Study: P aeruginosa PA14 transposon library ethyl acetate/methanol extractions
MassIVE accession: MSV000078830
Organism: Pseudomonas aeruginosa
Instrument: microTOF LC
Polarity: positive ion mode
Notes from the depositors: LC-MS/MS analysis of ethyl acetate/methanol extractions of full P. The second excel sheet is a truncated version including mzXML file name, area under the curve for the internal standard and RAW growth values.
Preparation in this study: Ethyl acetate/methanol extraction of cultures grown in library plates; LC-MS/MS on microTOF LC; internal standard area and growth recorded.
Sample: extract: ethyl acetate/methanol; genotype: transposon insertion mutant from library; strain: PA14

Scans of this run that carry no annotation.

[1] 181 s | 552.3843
m/z	intensità (%)
70.0701	6
183.1522	19
211.1433	59
212.1478	5
229.1549	100
230.1574	15
295.1574	5
324.2264	12
342.2370	5

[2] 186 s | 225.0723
m/z	intensità (%)
152.0473	6
153.0468	5
170.0588	4
171.0579	5
179.0606	100
180.0618	6
181.0715	7
197.0741	10
207.0560	45
208.0582	7

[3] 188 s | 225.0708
m/z	intensità (%)
120.0443	8
152.0499	13
153.0415	12
170.0567	11
171.0560	6
178.0343	6
179.0614	100
180.0641	24
181.0788	8
197.0719	7
207.0582	68
208.0607	8
225.0685	13

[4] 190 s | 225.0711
m/z	intensità (%)
120.0464	7
152.0510	8
153.0488	5
170.0591	6
171.0544	7
178.0333	5
179.0614	100
180.0628	11
197.0736	5
207.0543	46
208.0592	7
225.0693	13

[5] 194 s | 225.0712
m/z	intensità (%)
128.0529	5
152.0465	9
153.0459	9
171.0560	6
179.0600	100
180.0655	27
181.0642	6
197.0738	4
207.0561	38
208.0588	6

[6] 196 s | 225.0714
m/z	intensità (%)
152.0478	11
153.0456	8
171.0552	6
179.0609	100
180.0640	32
197.0714	7
207.0573	50
208.0576	4
225.0674	8

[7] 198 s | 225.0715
m/z	intensità (%)
128.0484	6
152.0510	12
153.0493	6
170.0629	5
179.0610	100
180.0632	25
197.0709	7
207.0555	38
208.0593	8
225.0684	5

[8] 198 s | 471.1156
m/z	intensità (%)
87.1022	8
178.0599	6
190.0611	11
210.0790	8
217.0369	6
247.0481	100
247.7448	6
248.0504	33
248.1563	13
265.0525	5
273.0505	7
289.0781	5
299.9729	10
310.1032	5
407.0951	9
469.1681	5

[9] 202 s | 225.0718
m/z	intensità (%)
152.0509	8
153.0463	5
179.0622	100
180.0641	19
197.0717	6
207.0578	38
208.0593	6

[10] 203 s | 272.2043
m/z	intensità (%)
118.9874	9
129.0070	8
159.0691	20
160.0417	6
162.0558	6
168.0828	6
170.0553	9
172.0770	7
174.0853	4
175.0622	18
184.0735	51
185.0807	6
186.0931	6
188.0659	12
198.0859	4
202.0887	7
207.0502	12
214.1009	6
270.1896	18
272.2021	100

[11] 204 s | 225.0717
m/z	intensità (%)
152.0497	11
153.0477	4
179.0617	100
180.0630	18
197.0716	6
207.0564	29
208.0580	5

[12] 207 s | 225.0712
m/z	intensità (%)
84.9623	4
152.0511	10
153.0526	5
170.0593	8
177.0919	8
179.0618	100
180.0643	42
181.0667	5
197.0717	12
207.0567	68

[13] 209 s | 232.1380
m/z	intensità (%)
104.0529	7
119.0705	6
146.0563	38
147.0685	32
159.0671	9
172.0807	4
175.0617	100
176.0523	7
177.9494	5
186.0492	7
187.0678	5
188.0762	5
230.1537	5

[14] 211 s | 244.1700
m/z	intensità (%)
93.0723	9
146.0624	13
147.0594	9
156.0827	12
158.0638	16
159.0707	43
172.0762	20
173.0819	12
175.0592	11
184.0738	19
185.0895	9
186.0691	5
187.0591	6
188.0717	8
199.0941	12
242.1507	31
244.1727	100

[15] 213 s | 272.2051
m/z	intensità (%)
104.0076	6
131.0712	6
146.0642	4
156.0830	5
159.0686	52
160.0735	16
172.0789	33
173.0798	10
176.0841	5
184.0764	30
185.0859	18
186.0791	6
187.0943	6
188.0633	5
198.0944	8
199.0854	4
202.1097	5
223.1364	6
238.1190	5
267.9771	4
270.1860	61
272.2037	100

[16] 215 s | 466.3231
m/z	intensità (%)
109.0996	15
131.0858	16
133.1003	19
145.0998	15
157.0978	23
158.0868	13
159.1116	21
161.1320	28
199.1490	37
209.1309	39
213.1649	26
227.1719	16
229.1557	29
293.2296	17
304.1898	14
319.2387	38
320.2484	20
337.2542	86
338.2583	23
370.2369	14
412.2851	100
413.2885	25

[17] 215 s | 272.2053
m/z	intensità (%)
91.0544	4
124.1240	3
124.8708	4
130.0734	3
159.0688	46
160.0721	8
161.0269	3
162.0588	4
168.0788	6
172.0779	14
175.0663	6
184.0780	22
185.0837	8
189.0874	3
189.9825	3
199.1009	4
200.1030	6
203.0896	3
229.1325	4
255.0929	3
270.1850	65
272.2032	100

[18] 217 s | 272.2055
m/z	intensità (%)
81.0662	10
106.0652	9
130.0661	12
146.0643	7
147.0674	10
158.0502	9
159.0682	60
160.0819	10
166.1546	7
168.0807	15
172.0765	45
172.9602	8
173.0825	21
175.0645	17
184.0780	70
185.0815	33
186.0883	8
187.0856	9
191.1352	9
198.0884	21
202.1105	8
270.1854	100

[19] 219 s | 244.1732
m/z	intensità (%)
106.0454	3
144.0572	4
145.0490	4
146.0629	7
158.0587	7
159.0683	69
160.0715	3
172.0759	20
173.0793	5
174.0514	3
184.0814	14
198.0952	5
242.1540	6
244.1707	100

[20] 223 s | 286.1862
m/z	intensità (%)
156.0826	14
158.0622	9
159.0695	84
160.0735	14
162.0586	9
174.0596	10
175.0644	37
182.0971	9
183.0703	14
184.0779	52
185.0802	20
186.0534	19
188.0654	15
198.0949	29
199.0941	17
200.0956	11
202.1001	8
205.1015	8
240.1391	23
242.1484	8
270.1848	100
271.1789	8

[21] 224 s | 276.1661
m/z	intensità (%)
93.0661	7
132.0798	10
146.0562	8
147.0696	16
150.8712	6
158.0557	9
159.0721	12
160.0735	7
162.0553	9
172.0807	11
175.0636	100
176.0573	17
188.0748	16
202.0911	18
209.0455	11
229.1554	7
231.1086	4
272.9557	7
273.2086	8
274.1881	48
276.1688	13

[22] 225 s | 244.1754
m/z	intensità (%)
120.0475	14
130.0715	5
147.0670	4
158.0736	7
159.0679	100
160.0692	16
172.0749	45
173.0814	13
175.0623	13
184.0776	26
186.0869	10
190.0611	5
200.0754	4
213.0829	4
242.1521	18

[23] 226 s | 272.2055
m/z	intensità (%)
120.0601	5
130.0585	7
131.0708	6
158.0557	9
159.0695	100
160.0697	6
161.0750	5
172.0770	37
173.0838	6
175.0648	10
183.0703	5
184.0777	96
185.0816	37
186.0885	28
187.1121	5
188.0756	7
198.0892	16
199.0992	8
230.1696	5
242.1483	6
268.1643	6
270.1863	91

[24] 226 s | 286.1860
m/z	intensità (%)
144.0296	6
146.0639	5
147.0693	15
156.0348	6
158.0624	17
159.0697	77
160.0753	15
170.0596	7
172.0743	34
173.0820	27
175.0649	35
183.0715	20
184.0728	26
185.0806	10
186.0840	19
198.0909	35
199.0905	12
202.0820	8
212.1079	12
268.1747	6
270.1860	100
271.1838	9

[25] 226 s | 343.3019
m/z	intensità (%)
95.0875	8
110.0801	9
144.0449	8
149.1303	6
151.0434	8
154.0981	9
162.0553	7
182.0626	8
183.1764	10
196.1191	5
202.1001	6
240.2310	100
241.2328	25
244.1760	5
282.2372	7

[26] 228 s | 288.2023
m/z	intensità (%)
144.0496	4
146.0610	7
158.0597	10
159.0684	67
160.0748	19
162.0555	4
170.0634	7
172.0759	20
173.0787	12
175.0621	15
176.0684	4
183.0678	10
184.0766	17
186.0893	10
188.0758	5
198.0943	20
199.0927	9
247.1335	4
270.1871	100
271.1898	15
286.1798	40

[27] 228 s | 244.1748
m/z	intensità (%)
130.0660	6
147.0681	7
159.0687	100
160.0735	9
170.0883	4
172.0773	41
173.0773	4
175.0631	12
184.0778	12
185.0812	6
242.1518	18

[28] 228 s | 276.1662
m/z	intensità (%)
146.0625	13
147.0678	41
159.0707	27
160.0737	8
170.0634	8
172.0809	9
174.0617	18
175.0646	81
177.0749	9
179.0396	12
188.0760	8
189.0720	11
190.0903	12
202.0732	12
205.0633	10
219.0419	8
228.1052	8
258.1456	13
270.0363	10
273.2010	36
274.1852	100
276.1664	37

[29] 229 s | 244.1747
m/z	intensità (%)
123.0893	3
146.0664	5
158.0641	8
159.0696	65
160.0737	6
172.0757	15
173.0839	4
175.0653	23
177.0411	3
184.0756	17
185.0853	10
186.0854	12
242.1521	7
244.1717	100

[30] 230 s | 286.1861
m/z	intensità (%)
124.1168	9
146.0495	19
158.0648	14
159.0674	77
160.0755	14
162.0534	36
172.0832	19
173.0829	16
174.0821	13
175.0674	49
183.0646	35
184.0781	20
185.0857	11
186.0839	30
188.0686	17
193.1495	8
198.0900	73
200.0976	13
212.1075	24
228.1021	9
270.1844	33
286.1863	100

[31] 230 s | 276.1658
m/z	intensità (%)
119.0777	6
132.0581	5
133.0488	7
145.0798	7
146.0617	7
146.8278	4
147.0674	6
154.0589	5
159.0686	27
161.0473	10
162.0638	12
172.0726	9
175.0637	100
176.0708	13
178.0433	7
187.0594	6
188.0783	7
189.0795	7
191.0558	5
200.1120	7
202.0915	21
274.1840	74

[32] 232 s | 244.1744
m/z	intensità (%)
130.0667	5
159.0689	100
160.0726	14
168.0817	5
172.0763	28
173.0830	6
184.0762	46
185.0835	23
186.0871	12
242.1536	27

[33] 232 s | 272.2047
m/z	intensità (%)
132.0488	2
146.0564	4
147.0673	4
158.0603	6
159.0668	47
162.0520	3
168.0779	4
172.0766	18
173.0791	6
174.1271	2
175.0574	3
176.0670	2
184.0739	32
185.0833	7
186.0921	9
188.0685	2
198.0882	8
199.0942	5
241.0985	2
256.1627	2
270.1847	54
272.2016	100

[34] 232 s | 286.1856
m/z	intensità (%)
144.0452	31
146.0613	17
147.0626	14
158.0612	17
159.0709	52
171.0767	14
172.0753	56
173.0801	14
175.0653	98
176.0695	27
183.0663	36
184.0730	61
185.0875	35
186.0842	38
188.0723	43
198.0899	100
200.1086	13
214.1234	13
224.0989	14
226.1146	18
240.1394	16
270.1902	16

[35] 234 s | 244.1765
m/z	intensità (%)
158.0606	4
159.0693	100
160.0719	10
172.0759	29

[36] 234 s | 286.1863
m/z	intensità (%)
104.0464	10
133.0487	9
159.0697	100
160.0750	18
162.0523	33
168.0825	10
171.0742	10
172.0774	51
175.0622	49
183.0697	30
184.0780	40
185.0857	25
186.0843	38
188.0690	20
198.0934	57
199.0923	23
200.0996	22
212.1061	37
240.1381	17
254.1568	23
257.0100	13
284.1929	11

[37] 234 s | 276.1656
m/z	intensità (%)
81.0718	6
104.0464	7
119.0706	8
129.0610	6
140.0493	6
146.0563	7
147.0658	17
159.0691	15
175.0638	100
176.0603	22
178.0511	9
186.0885	7
188.0740	18
189.0733	8
191.0587	14
202.0860	22
203.0892	6
231.0604	5
259.1477	6
273.2044	12
274.1834	71
276.1619	15

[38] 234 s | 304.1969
m/z	intensità (%)
146.0609	10
154.0588	7
158.0572	14
159.0634	17
160.0824	6
172.0703	21
174.0513	8
175.0660	14
176.0754	13
184.0781	9
185.0824	7
186.0546	18
191.0644	7
197.0846	7
200.0757	8
200.9241	6
226.1254	9
240.2346	7
258.1455	6
284.1684	6
286.1812	100
287.1856	8

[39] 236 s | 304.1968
m/z	intensità (%)
69.0706	4
146.0594	8
158.0580	9
159.0691	10
160.0734	8
162.0634	4
172.0723	7
174.0583	10
175.0610	6
176.0707	11
184.0744	7
198.0880	18
212.1104	5
286.1794	100
287.1817	20
288.1881	5

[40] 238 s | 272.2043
m/z	intensità (%)
102.0472	2
133.0854	2
145.0566	3
146.0563	2
158.0600	2
159.0685	31
160.0689	5
168.0842	5
172.0764	21
173.0801	7
174.0933	2
175.0606	7
176.0668	2
184.0761	28
185.0822	22
186.0904	10
198.0910	6
199.0940	2
202.0620	2
244.1363	2
270.1868	33
272.2003	100

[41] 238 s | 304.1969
m/z	intensità (%)
122.0730	5
131.0491	5
132.0433	9
146.0599	13
147.0671	5
159.0683	8
161.0771	6
174.0573	7
175.0651	17
176.0659	18
184.0636	5
188.0641	7
189.0814	5
198.0908	9
200.0701	6
202.0368	6
202.0961	5
284.1575	6
286.1773	100
287.1815	20
287.2712	5
288.1903	8

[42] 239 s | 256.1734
m/z	intensità (%)
104.0529	6
130.0683	16
146.0580	18
147.0631	18
158.0605	9
159.0678	100
161.0670	6
162.0493	11
168.0824	8
172.0767	18
174.0528	38
175.0645	59
176.0753	8
184.0768	29
185.0799	17
186.0663	58
187.0504	6
188.0685	22
200.0818	13
209.8112	12
214.0891	11
256.1746	22

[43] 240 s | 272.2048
m/z	intensità (%)
146.0629	5
158.0609	4
159.0684	54
160.0731	10
162.0617	2
168.0860	4
172.0768	26
173.0814	8
175.0633	4
183.0758	3
184.0767	34
185.0838	14
186.0881	9
187.0942	3
198.0931	7
270.1855	41
272.2018	100

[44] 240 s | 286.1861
m/z	intensità (%)
105.0437	7
146.0567	15
158.0560	28
159.0674	100
160.0715	13
162.0586	22
172.0745	44
174.0431	7
175.0644	43
176.0671	10
184.0747	43
185.0804	30
186.0780	12
188.0682	10
189.0767	10
197.0822	8
198.0899	66
199.1092	7
212.1042	17
224.1123	7
240.1407	8
284.2121	10

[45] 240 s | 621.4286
m/z	intensità (%)
124.1239	24
206.9592	36
258.0332	33
409.1647	100
410.1697	40
520.0669	27
537.1393	24
598.1982	25

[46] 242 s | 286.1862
m/z	intensità (%)
146.0651	7
159.0679	73
160.0770	12
162.0581	14
170.1026	7
172.0768	29
175.0617	18
183.0705	13
184.0762	33
185.0836	17
186.0806	11
187.0901	5
198.0913	22
200.0683	8
201.0758	8
212.1121	8
214.0896	5
240.1366	9
241.1384	7
270.1969	7
284.1969	5
286.1824	100

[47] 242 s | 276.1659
m/z	intensità (%)
146.0625	7
147.0679	16
159.0696	17
173.0775	4
174.0550	4
175.0632	100
176.0685	15
186.0898	10
188.0712	22
202.0826	13
203.0888	6
230.1183	5
274.1816	54
276.1619	19

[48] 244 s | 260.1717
m/z	intensità (%)
146.0612	5
147.0692	9
159.0683	2
175.0649	47
176.0699	7
186.0600	4
188.0737	8
189.0763	3
260.1680	100

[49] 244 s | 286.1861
m/z	intensità (%)
146.0605	10
147.0695	6
158.0610	8
159.0703	60
160.0753	10
162.0561	20
172.0791	15
175.0665	20
176.0701	11
183.0679	13
184.0767	25
185.0838	9
186.0632	15
188.0721	18
198.0927	27
199.0962	14
201.0745	4
212.1072	7
226.1274	7
240.1423	9
268.1687	11
286.1830	100

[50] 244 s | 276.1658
m/z	intensità (%)
132.0407	4
134.0582	5
146.0611	15
147.0705	13
159.0697	20
162.0536	12
172.0793	5
175.0646	100
176.0701	11
178.0499	8
184.0695	4
186.0929	12
188.0727	23
189.0800	7
202.0875	14
230.1207	4
242.1416	5
273.2116	4
274.1845	78
276.1622	42

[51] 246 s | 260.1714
m/z	intensità (%)
146.0616	5
147.0695	8
175.0648	38
176.0667	6
186.0571	2
188.0717	7
189.0770	2
260.1674	100

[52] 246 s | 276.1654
m/z	intensità (%)
146.0596	5
147.0681	17
158.0606	5
159.0677	43
160.0691	6
162.0534	10
172.0788	6
175.0647	82
176.0683	17
178.0504	9
186.0901	7
188.0733	23
189.0779	10
202.0897	13
216.1059	5
273.2059	8
274.1824	100
276.1622	33

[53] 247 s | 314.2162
m/z	intensità (%)
145.1032	8
154.0118	6
154.0672	7
159.0677	26
161.0812	9
167.0599	9
171.0461	7
172.0730	6
173.0778	9
174.0519	9
175.0625	9
199.1038	10
202.1100	9
210.0798	8
224.1091	9
226.1270	7
230.0836	11
251.1788	6
258.1361	7
296.1987	100
298.2361	6
312.1958	8

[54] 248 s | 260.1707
m/z	intensità (%)
146.0616	7
147.0692	12
175.0650	47
176.0679	7
188.0724	12
189.0777	3
260.1676	100

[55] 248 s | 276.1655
m/z	intensità (%)
146.0623	5
147.0660	12
159.0695	21
160.0672	8
172.0740	5
174.0587	5
175.0638	100
176.0659	16
186.0905	14
188.0711	52
189.0830	6
200.1029	5
202.0871	17
216.1087	4
230.1131	4
258.1458	4
273.2034	10
274.1807	71

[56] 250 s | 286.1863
m/z	intensità (%)
130.0648	10
156.0803	18
158.0631	32
159.0696	100
160.0760	21
162.0572	33
170.0659	12
172.0777	33
174.0553	16
175.0631	66
176.0692	11
183.0674	30
184.0762	65
185.0791	22
188.0730	19
196.0793	11
198.0919	96
199.0959	19
200.0820	11
212.1092	17
226.1252	18
240.1358	13

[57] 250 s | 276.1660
m/z	intensità (%)
130.0659	6
146.0608	7
147.0691	14
159.0695	18
161.0720	5
162.0554	17
175.0634	100
176.0659	10
186.0890	10
188.0729	14
189.0779	9
202.0876	20
203.0882	4
273.2037	9
274.1801	100

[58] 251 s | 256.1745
m/z	intensità (%)
146.0591	12
147.0704	17
158.0589	7
159.0677	80
160.0771	17
168.0816	18
170.0633	7
172.0796	33
173.0857	16
175.0641	84
176.0669	6
184.0753	100
185.0843	43
186.0548	94
188.0704	31
189.0766	20
191.9995	5
192.0698	6
198.0881	9
202.0874	8
203.1438	5
256.1714	65

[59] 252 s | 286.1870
m/z	intensità (%)
146.0612	10
147.0674	7
158.0601	28
159.0693	67
160.0744	19
162.0556	28
172.0766	37
173.0790	7
174.0618	9
175.0633	40
176.0713	9
183.0700	41
184.0769	75
185.0821	20
186.0766	13
188.0707	12
198.0925	100
199.0970	22
200.0758	8
212.1113	12
226.1215	10
240.1405	19

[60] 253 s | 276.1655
m/z	intensità (%)
146.0624	9
147.0685	13
159.0692	11
174.0588	5
175.0639	100
176.0669	10
186.0951	4
188.0704	20
189.0766	4
202.0873	13
274.1812	45
276.1617	25

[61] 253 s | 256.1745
m/z	intensità (%)
99.0374	7
130.1608	5
131.0568	5
141.1002	6
146.0623	13
159.0685	46
160.0740	6
162.0559	8
171.0627	7
172.0791	31
174.0578	12
175.0657	57
176.0660	13
185.0885	7
186.0555	100
187.0573	6
188.0694	13
200.0745	8
201.0753	6
202.0827	7
216.1034	5
252.7267	22

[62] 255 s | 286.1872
m/z	intensità (%)
130.0669	7
156.0808	9
158.0605	22
159.0690	92
160.0725	19
162.0584	23
172.0769	23
173.0809	9
174.0581	11
175.0639	31
176.0726	10
183.0688	25
184.0765	65
185.0837	24
186.0810	18
188.0739	16
198.0925	100
199.0967	15
202.0885	9
212.1089	22
226.1252	12
240.1412	13

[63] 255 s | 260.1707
m/z	intensità (%)
146.0627	10
147.0676	22
175.0641	100
176.0672	16
186.0564	31
187.0590	5
188.0724	19
189.0759	4
200.0698	4
258.1520	24
